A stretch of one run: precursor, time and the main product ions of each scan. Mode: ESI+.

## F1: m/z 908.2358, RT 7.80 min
908.2368,999
371.1014,285
355.0701,272
445.1200,209
429.0877,150
341.0182,99
281.0513,90
266.9980,41
519.1384,39
297.0831,28
503.1076,28
223.0636,24
521.1177,14
415.0353,11

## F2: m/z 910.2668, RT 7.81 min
355.0694,999
371.1006,988
447.1175,649
357.0670,624
373.0980,619
445.1192,604
356.0686,522
372.1010,504
429.0887,406
431.0866,391
281.0512,384
341.0169,380
446.1210,343
430.0884,247

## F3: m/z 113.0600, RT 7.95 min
113.0640,999
71.0131,250
53.0057,130
95.0516,17

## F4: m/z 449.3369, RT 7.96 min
449.3371,999
59.0633,654
350.3398,46
420.3181,24
411.3129,20

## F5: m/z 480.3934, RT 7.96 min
420.3177,999
480.3962,269
88.1138,240
411.3164,196
89.1165,92
162.9459,80
420.8226,69
222.0192,39
339.2878,33
264.2686,30
207.0451,26

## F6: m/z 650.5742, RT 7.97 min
615.5385,999
353.3002,140
337.2819,122
632.5831,88
633.5521,59
563.4122,48
632.6322,35
250.2552,31
339.2903,29
632.6076,25
633.5277,23

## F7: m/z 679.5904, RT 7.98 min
59.0637,999
369.3499,457
602.5825,301
339.2748,168
275.1965,156
677.3487,109
662.4481,108
661.6782,107
367.3320,100
100.1135,71
88.1182,64
371.3560,60
370.3476,60
184.0727,57

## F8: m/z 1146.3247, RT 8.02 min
1146.3210,999
355.0694,191
1111.2864,188
371.1009,188
429.0885,180
445.1189,147
503.1065,68
341.0171,57
281.0504,56
519.1371,33
266.9985,22
577.1239,16
1095.2559,16
221.0834,15

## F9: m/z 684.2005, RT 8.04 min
684.2008,999
429.0874,296
341.0175,206
355.0707,119
221.0845,52
281.0503,35
207.0314,33
400.9852,27
266.9997,24
147.0668,17
295.1040,14
489.0551,11
324.9898,9
475.0066,8

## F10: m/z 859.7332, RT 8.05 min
801.6811,999
859.7269,226
184.0733,146

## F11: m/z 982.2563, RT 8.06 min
982.2591,999
355.0733,192
445.1157,149
371.1002,144
429.0905,100
281.0481,48
266.9997,44
341.0176,42
519.1446,35
297.0783,25
839.6001,22
715.5883,20
223.0684,20
503.1095,17

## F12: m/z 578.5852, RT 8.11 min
578.5829,999
266.2850,262
560.5800,233
312.3216,82
518.4703,53
284.2973,39
210.1557,30
314.2781,21
81.0757,8

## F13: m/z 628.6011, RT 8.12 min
628.5978,999
411.3488,213
264.2707,138
262.2528,132
593.5366,125
439.3824,68
467.4154,40
610.5959,35
328.2924,34
383.3137,33
439.3629,23
329.2966,22
340.2918,21
610.5765,21

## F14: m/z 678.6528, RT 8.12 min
678.6473,999
381.3022,462
379.2820,334
601.5149,302
580.5342,253
661.5427,226
517.4131,165
383.3168,145
461.3564,143
435.3576,112
573.4857,108
407.3134,105
59.0624,95
489.4003,89

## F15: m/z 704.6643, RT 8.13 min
704.6647,999
184.0719,222
369.3512,104
370.3604,78
59.0624,53
599.5127,51
335.2223,38
628.5746,30
370.3435,28
686.5171,23
686.5477,23
300.2071,20
317.2069,18
59.0710,18

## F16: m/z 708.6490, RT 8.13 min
708.6480,999
88.1142,740
591.5933,197
663.4666,183
691.4587,183
551.3253,176
607.3978,165
495.2686,80
663.4469,80
603.5996,76
100.1130,61
591.5676,50
369.3500,40
337.1942,28

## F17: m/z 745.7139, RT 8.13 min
628.6008,999
646.6080,495
604.5453,254
184.0716,217
643.5288,169
262.2582,166
685.4387,124
610.6066,121
610.5792,112
264.2677,96
467.4151,70
377.2343,67
685.5171,45
185.0746,44

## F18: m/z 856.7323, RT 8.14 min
673.5155,999
184.0729,823
676.6499,752
838.6809,689
796.6210,624
761.5098,556
796.5563,528
821.6422,501
797.4793,456
791.5477,454
821.6742,435
797.5320,432
791.5861,359
521.2604,349

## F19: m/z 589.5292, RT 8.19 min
589.5264,999
59.0629,292
221.1159,24
313.2423,13

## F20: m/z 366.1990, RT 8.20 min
279.0944,999
88.1143,292
366.2045,232
201.0443,95
296.9099,26
101.0591,22
100.1150,22

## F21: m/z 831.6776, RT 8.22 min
831.6799,999
184.0733,128
825.6615,65
824.6570,50
773.6457,33
766.5814,30
773.5778,26
813.7050,24
828.1555,21
824.6945,18
823.6425,18
441.3009,18
185.0763,17
828.6724,16

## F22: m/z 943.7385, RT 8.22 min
413.2658,999
553.4584,296
838.6774,121
913.6783,113
59.0635,95
184.0762,91
815.7061,91
856.7072,61
553.3615,59
883.6567,50
842.7230,48
744.4699,46
576.4806,40
907.7016,38

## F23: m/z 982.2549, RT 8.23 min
982.2553,999
371.1010,211
355.0697,191
445.1192,143
429.0884,102
341.0174,60
281.0510,52
519.1373,34
266.9995,24
297.0805,21
503.1067,18
223.0631,12
415.0337,10
593.1583,8

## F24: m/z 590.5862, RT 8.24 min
590.5805,999
236.2366,450
254.2486,217
572.5764,149
200.2382,80
560.5901,67
250.2507,53
59.0638,39
268.2692,37
370.3411,22
238.2630,17
60.0664,13

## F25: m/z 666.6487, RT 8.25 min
631.5616,999
369.3460,389
648.6299,215
649.5492,123
337.2717,97
311.2956,93
300.2888,43
340.2900,40
369.2989,39
282.2775,37
59.0641,31
318.3110,29
447.3884,29
630.6255,28

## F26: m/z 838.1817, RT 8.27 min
778.6059,999
654.6128,764
779.6102,165
838.1797,154
655.6180,104
614.6201,21

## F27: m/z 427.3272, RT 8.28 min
427.3274,999
418.3270,328
162.9458,241
418.3138,153
264.2669,129
315.2538,119
222.0214,100
383.1674,65
376.3976,65
368.2216,48
139.1139,39
104.1047,34
101.1170,34
57.0781,25

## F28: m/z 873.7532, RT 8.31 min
815.7000,999
873.7520,210
184.0736,174
786.5996,92
814.5801,21

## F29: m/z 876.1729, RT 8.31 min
876.1763,999
846.1671,349
817.7070,338
184.0723,294
837.6688,230
838.6666,143
779.6151,130
816.6094,126
654.6157,125
778.6227,57
838.6993,47
548.4659,43
778.5826,39
845.1720,38

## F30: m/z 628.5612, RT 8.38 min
628.5559,999
411.3482,270
383.3161,147
467.4098,133
355.2884,126
523.4754,112
439.3758,108
100.1125,89
593.5535,54
495.4428,53
327.2601,31
593.5334,18
611.5408,13
551.5107,12

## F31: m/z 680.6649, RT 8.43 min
680.6639,999
663.4531,207
383.3148,148
381.3017,143
59.0633,119
463.3792,107
519.4423,83
491.4112,64
607.3956,61
603.5380,50
551.3276,49
495.2670,44
604.6058,41
547.4739,24

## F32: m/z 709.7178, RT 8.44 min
709.7181,999
88.1136,276
604.6022,148
622.6124,66
264.2685,29
664.4699,8
282.2762,8
586.5772,8

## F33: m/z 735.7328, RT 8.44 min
735.7308,999
88.1137,262
630.6182,192
648.6232,69
264.2689,35
612.6050,14
636.6295,7
370.3575,7
184.0719,7

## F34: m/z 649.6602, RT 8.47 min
631.6216,999
264.2695,209
265.2722,167
613.6121,105
562.3994,36
262.2538,29
282.2791,29
263.2591,26
283.2837,23
601.6125,22

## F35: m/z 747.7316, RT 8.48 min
630.6147,999
648.6287,316
747.7290,244
370.3535,179
369.3501,158
264.2666,146
612.6033,96
687.5809,81
262.2505,64
184.0714,47
687.6062,39
430.3387,25
646.5911,25
712.5532,24

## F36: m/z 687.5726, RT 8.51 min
687.5727,999
369.3517,416
319.2304,127
301.2212,33
669.5624,21
573.4635,16
215.1780,16
385.3297,15
147.1158,15
259.2417,14
201.1620,14
189.1645,11
243.2143,11
669.5971,11

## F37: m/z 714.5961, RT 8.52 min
714.6035,999
369.3496,744
367.3305,60
135.1156,49
679.5626,49
385.3440,47
379.3131,46
259.2459,37
161.1335,30
551.5092,29
147.1153,26
293.2129,25
133.0983,23
215.1785,21

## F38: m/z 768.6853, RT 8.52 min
768.6836,999
88.1136,193
310.3105,40
361.2759,23
184.0732,23
627.5284,7
709.5223,6
750.5215,5

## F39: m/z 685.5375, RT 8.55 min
685.5387,999
317.2404,15

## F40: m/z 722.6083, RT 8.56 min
369.3520,999
722.6008,622
687.5670,108
319.2256,74
282.2778,63
705.4938,52
301.2133,43
189.1615,39
147.1148,35
704.5829,29
161.1322,28
354.2474,24
243.2132,23

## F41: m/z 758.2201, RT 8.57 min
758.2205,999
281.0514,229
503.1082,176
429.0888,125
341.0185,108
415.0356,78
355.0700,74
221.0843,56
147.0656,27
326.9657,23
207.0307,22
266.9985,13
295.1026,13
741.1936,12

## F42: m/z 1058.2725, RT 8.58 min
1058.2728,999
371.1006,124
355.0695,106
445.1178,73
373.0981,58
372.1029,57
447.1202,51
429.0876,50
356.0705,49
357.0681,47
446.1199,45
431.0856,38
281.0498,30
341.0181,30

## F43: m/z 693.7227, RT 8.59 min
693.7223,999
658.5813,394
88.1128,305
630.6204,254
648.6190,133
606.6133,113
675.6494,82
396.3607,67
396.3424,51
338.2728,51
262.2539,51
657.6384,51
676.5668,41
648.6428,30

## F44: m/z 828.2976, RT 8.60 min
828.2937,999
184.0735,709
529.3802,187
88.1137,158
811.6334,154
769.4596,75
768.5613,50
146.9803,44
577.5419,43

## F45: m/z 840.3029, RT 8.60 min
840.3056,999
780.5339,329
100.1139,165
781.6384,94
656.6127,86
656.6343,86
655.6221,86
775.5282,47
184.0776,23

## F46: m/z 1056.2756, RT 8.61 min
1056.2732,999
371.1016,193
355.0702,164
445.1194,139
429.0887,82
341.0187,53
281.0518,41
519.1377,31
266.9995,20
503.1082,19
297.0829,15
223.0636,7
415.0380,6
593.1566,6

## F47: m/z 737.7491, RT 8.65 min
737.7476,999
102.1287,344
620.6235,318
618.6124,143
638.6331,141
619.6216,82
636.6312,77
702.5775,73
59.0635,68
265.2727,63
264.2681,62
579.5281,47
432.2808,34
88.1143,32

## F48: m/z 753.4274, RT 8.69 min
753.4263,999
361.3951,25
385.2401,21
379.3918,21
340.0096,17
413.2674,13
385.2210,9
379.4066,6
369.3608,6

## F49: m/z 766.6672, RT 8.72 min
766.6706,999
88.1128,179
577.5148,14
184.0709,11
707.4924,9
749.5120,9
102.1275,7
493.3833,6

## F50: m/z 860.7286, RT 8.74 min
825.6934,999
860.7280,869
549.4835,100
597.4821,69
759.5667,52
571.4617,49
543.4435,47
569.4558,45
807.6776,42
547.4653,42
259.2061,38
545.4556,26
842.7257,24
599.5067,23

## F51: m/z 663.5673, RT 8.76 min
645.6381,999
369.3528,471
495.2647,295
607.3929,275
645.5568,250
551.3220,245
262.2525,223
263.2574,154
439.2042,116
627.6206,79
367.3423,65
477.4492,63
295.2255,52
576.4165,50

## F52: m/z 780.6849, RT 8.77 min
780.6825,999
102.1282,103
100.1135,45
721.4709,42
597.4841,27
745.6247,24
184.0735,17
369.3508,15
475.3202,6
575.5100,6
101.1142,6
778.1948,6
351.1845,6
597.4612,5

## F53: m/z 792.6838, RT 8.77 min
792.6750,999
88.1140,224
310.3107,124
184.0705,57
369.3501,48
385.2629,37
385.2818,37
467.3895,25
775.5176,21
746.5938,21
537.4973,18
519.4031,18
747.4869,16
100.1149,12

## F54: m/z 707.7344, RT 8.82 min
707.7372,999
88.1140,259
672.5874,205
608.6353,196
620.6294,128
369.3459,115
630.5424,92
672.6085,88
524.4598,78
184.0720,75
690.6146,71
608.6141,65
524.4785,60
371.3677,42

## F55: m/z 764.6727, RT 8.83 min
764.6646,999
579.5316,285
100.1141,100
102.1292,97
88.1133,58
184.0728,33
413.2672,23
411.3021,15
747.6046,15
311.3141,14
448.3287,14
633.6443,13
665.6607,12
659.6559,12

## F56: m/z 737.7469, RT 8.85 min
737.7479,999
88.1138,346
632.6348,231
650.6436,93
264.2684,45
614.6227,19
638.6456,9
282.2791,8
702.5682,7

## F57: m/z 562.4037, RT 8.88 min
88.1119,999
121.0617,272
102.1283,100

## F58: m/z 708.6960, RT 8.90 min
708.6910,999
411.3464,619
575.5024,550
435.3464,517
409.3311,320
463.3772,148
603.5337,127
59.0630,125
547.4727,119
437.3639,93
491.4080,91
519.4439,65
632.6339,48
521.4539,42

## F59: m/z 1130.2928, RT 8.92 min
1130.2915,999
371.1011,187
355.0700,140
445.1196,135
429.0877,88
341.0178,47
519.1353,37
281.0513,34
503.1048,23
266.9986,17
297.0820,9
415.0376,7
223.0637,6

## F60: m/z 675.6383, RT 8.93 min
675.6398,999
657.6130,13
184.0799,13
537.4661,12
267.1220,11

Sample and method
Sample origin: Rattus norvegicus
Material: plasma
Method: RP LC-QTOF
Project: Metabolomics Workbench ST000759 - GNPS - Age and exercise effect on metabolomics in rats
